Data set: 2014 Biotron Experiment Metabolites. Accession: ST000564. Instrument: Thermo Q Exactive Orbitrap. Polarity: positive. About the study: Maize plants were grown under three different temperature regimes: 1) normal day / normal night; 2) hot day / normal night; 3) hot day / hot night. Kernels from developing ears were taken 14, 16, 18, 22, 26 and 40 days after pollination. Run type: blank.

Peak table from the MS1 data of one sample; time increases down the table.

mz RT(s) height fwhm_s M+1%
202.936 197 4.1e4 16 -
196.975 197 3.4e4 7 -
181.976 197 3.4e4 4 -
183.982 197 4.9e4 6 -
131.046 197 3.7e4 3 -
208.005 197 3.0e4 7 -
116.972 197 2.9e4 4 -
117.935 198 3.5e4 5 -
158.045 198 3.3e4 10 -
164.001 198 2.9e4 3 -
116.108 198 3.7e4 11 -
139.050 198 2.7e4 3 -
136.972 199 5.2e4 8 -
220.935 199 3.9e4 6 -
180.943 199 3.8e4 4 -
115.980 199 3.7e4 6 -
81.521 199 3.5e4 8 -
166.461 199 3.1e4 2 -
217.920 199 2.9e4 4 -
146.082 199 3.9e4 18 -
145.990 199 3.2e4 3 -
120.941 199 3.0e4 3 -
143.101 199 3.0e4 4 -
96.056 200 4.1e4 25 -
134.072 200 3.0e4 3 -
195.005 200 2.9e4 4 -
189.969 200 3.9e4 7 -
139.050 200 3.6e4 5 -
119.034 200 3.3e4 13 -
75.056 200 3.1e4 10 -
145.941 200 3.1e4 6 -
151.938 200 4.1e4 16 -
171.960 200 3.3e4 5 -
224.988 201 4.0e4 17 -
234.930 202 3.7e4 3 -
136.911 202 6.2e4 36 -
187.985 202 3.6e4 6 -
232.928 202 3.3e4 16 -
124.051 202 2.9e4 2 -
144.992 202 2.7e4 3 -
95.061 202 3.6e4 7 -
131.930 202 3.4e4 4 -
108.056 202 3.3e4 6 -
128.107 203 3.8e4 12 -
208.005 203 3.0e4 6 -
160.024 203 7.6e4 3 -
182.979 203 5.9e4 4 -
136.997 203 4.8e4 3 -
144.982 203 4.1e4 16 -
166.050 203 3.8e4 2 -
163.133 204 3.1e4 18 -
215.923 204 3.5e4 8 -
188.128 204 3.1e4 2 -
140.011 204 2.8e4 2 -
153.055 204 3.9e4 2 -
196.975 204 3.9e4 2 -
181.976 204 3.1e4 3 -
185.081 204 3.1e4 3 -
159.916 205 9.6e4 11 -
148.944 205 3.0e4 5 -
185.983 205 3.4e4 10 -
217.959 205 2.9e4 2 -
183.985 205 1.3e5 5 -
157.456 205 4.2e4 17 -
135.969 205 3.6e4 3 -
144.102 205 3.4e4 6 -
134.997 205 3.3e4 8 -
141.941 206 4.1e4 3 -
89.060 206 3.2e4 1 -
120.941 206 3.2e4 3 -
159.927 206 2.8e4 2 -
151.018 206 2.8e4 2 -
168.025 206 2.6e4 3 -
166.461 206 3.2e4 3 -
217.920 206 3.1e4 7 -
179.494 206 3.1e4 2 -
234.931 206 3.3e4 4 -
158.045 206 3.2e4 3 -
141.066 206 3.2e4 14 -
108.571 207 4.4e4 5 -
110.009 207 3.4e4 10 -
152.071 207 3.4e4 8 -
151.983 207 3.4e4 6 -
136.972 207 5.4e4 12 -
295.878 207 4.1e4 15 -
232.929 207 3.4e4 4 -
220.935 207 3.2e4 4 -
111.040 208 1.3e5 2 -
91.028 208 6.2e4 4 -
95.061 208 4.3e4 5 -
235.962 208 3.6e4 4 -
139.050 208 3.5e4 4 -
172.995 208 3.1e4 4 -
140.011 208 3.0e4 4 -
167.945 208 3.0e4 3 -
124.076 208 3.0e4 3 -
121.038 208 4.0e4 23 -
240.939 208 3.3e4 5 -
185.117 208 3.0e4 5 -
121.065 208 3.0e4 4 -
115.980 208 2.9e4 3 -
188.458 208 2.9e4 3 -
107.071 209 4.0e4 16 -
160.012 209 2.9e4 2 -
187.985 209 2.6e4 2 -
198.978 209 2.8e4 3 -
189.969 209 3.6e4 4 -
194.949 209 3.1e4 6 -
226.975 209 2.9e4 8 -
118.957 210 4.9e4 20 -
117.935 210 4.2e4 13 -
183.012 210 4.2e4 13 -
153.055 210 4.1e4 8 -
151.961 210 3.5e4 8 -
131.930 210 3.4e4 3 -
176.092 210 3.3e4 4 -
140.967 210 3.2e4 3 -
191.935 210 3.7e4 5 -
135.970 210 3.6e4 4 -
136.936 211 5.2e4 8 -
116.108 211 3.8e4 8 -
218.984 211 3.8e4 19 -
132.066 211 3.2e4 3 -
167.107 211 3.1e4 3 -
128.035 211 3.9e4 12 -
117.066 211 3.5e4 11 -
123.004 211 2.9e4 6 -
100.051 212 3.9e4 13 -
167.990 212 3.8e4 14 -
202.975 212 3.3e4 2 -
126.973 212 3.0e4 3 -
73.945 212 2.9e4 6 -
262.878 212 2.8e4 2 -
118.940 212 5.4e4 3 -
144.982 212 3.9e4 3 -
139.049 212 3.5e4 4 -
91.028 213 3.9e4 3 -
144.992 213 3.7e4 3 -
220.935 213 3.3e4 4 -
121.065 213 3.2e4 2 -
253.951 213 3.2e4 3 -
165.982 213 3.1e4 5 -
172.097 213 2.7e4 2 -
288.892 213 3.6e4 10 -
121.984 213 2.9e4 2 -
182.937 213 4.2e4 33 -
188.965 213 3.3e4 2 -
108.571 214 3.3e4 4 -
116.035 214 2.6e4 3 -
188.458 214 3.5e4 4 -
174.989 214 3.3e4 3 -
238.902 214 3.0e4 2 -
135.969 214 3.6e4 2 -
173.081 214 3.5e4 6 -
75.056 214 3.4e4 2 -
151.938 215 3.8e4 8 -
166.050 215 3.0e4 4 -
181.976 215 2.9e4 2 -
163.984 215 3.8e4 12 -
120.941 215 3.5e4 3 -
170.979 215 2.9e4 5 -
102.021 216 4.7e4 3 -
144.982 216 3.4e4 2 -
140.011 218 3.4e4 2 -
